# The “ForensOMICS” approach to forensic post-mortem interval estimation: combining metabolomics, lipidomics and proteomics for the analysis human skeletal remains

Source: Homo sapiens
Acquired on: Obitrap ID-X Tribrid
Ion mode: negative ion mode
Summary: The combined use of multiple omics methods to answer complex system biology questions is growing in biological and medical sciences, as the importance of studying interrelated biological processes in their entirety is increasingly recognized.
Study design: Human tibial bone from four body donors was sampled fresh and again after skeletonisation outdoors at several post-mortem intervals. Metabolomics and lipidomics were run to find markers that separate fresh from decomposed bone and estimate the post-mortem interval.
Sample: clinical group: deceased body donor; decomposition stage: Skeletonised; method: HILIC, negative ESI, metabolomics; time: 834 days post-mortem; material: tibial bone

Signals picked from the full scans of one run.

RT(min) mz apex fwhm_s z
4.31 410.304 2.9e4 10 -
4.31 532.441 2.9e4 5 -
4.32 588.464 5.7e4 7 -
4.34 863.480 8.0e4 8 1
4.34 723.525 6.1e4 6 1
4.34 797.477 5.3e4 8 1
4.34 529.341 3.8e4 5 -
4.34 1101.909 3.6e4 8 1
4.34 899.531 3.0e4 6 -
4.34 486.401 2.9e4 10 -
4.35 875.538 1.0e5 7 1
4.35 618.475 8.9e4 7 -
4.35 473.352 4.5e4 4 -
4.35 858.569 3.6e4 14 -
4.35 807.582 1.6e5 8 1
4.35 546.332 4.2e4 4 -
4.35 929.622 3.6e4 8 -
4.35 1123.666 3.1e4 13 -
4.36 382.273 6.8e4 6 -
4.36 713.496 3.1e4 9 -
4.37 383.276 3.1e4 5 -
4.37 829.532 2.9e4 12 -
4.38 485.398 8.4e4 9 -
4.38 1011.731 4.0e4 8 1
4.38 619.478 3.9e4 6 -
4.38 545.503 3.7e4 8 -
4.38 909.675 3.3e4 5 -
4.38 930.624 2.7e4 8 -
4.39 1025.604 4.2e4 6 -
4.40 507.367 3.0e4 7 -
4.41 561.367 4.7e4 3 -
4.42 756.560 3.0e4 3 1
4.42 1027.604 2.9e4 5 -
4.43 1053.633 5.9e4 8 1
4.43 1052.628 3.3e4 10 -
4.43 1089.679 3.2e4 14 -
4.43 991.775 3.0e4 5 1
4.43 632.490 3.0e4 10 -
4.44 397.367 1.3e5 23 -
4.44 459.325 1.2e5 5 1
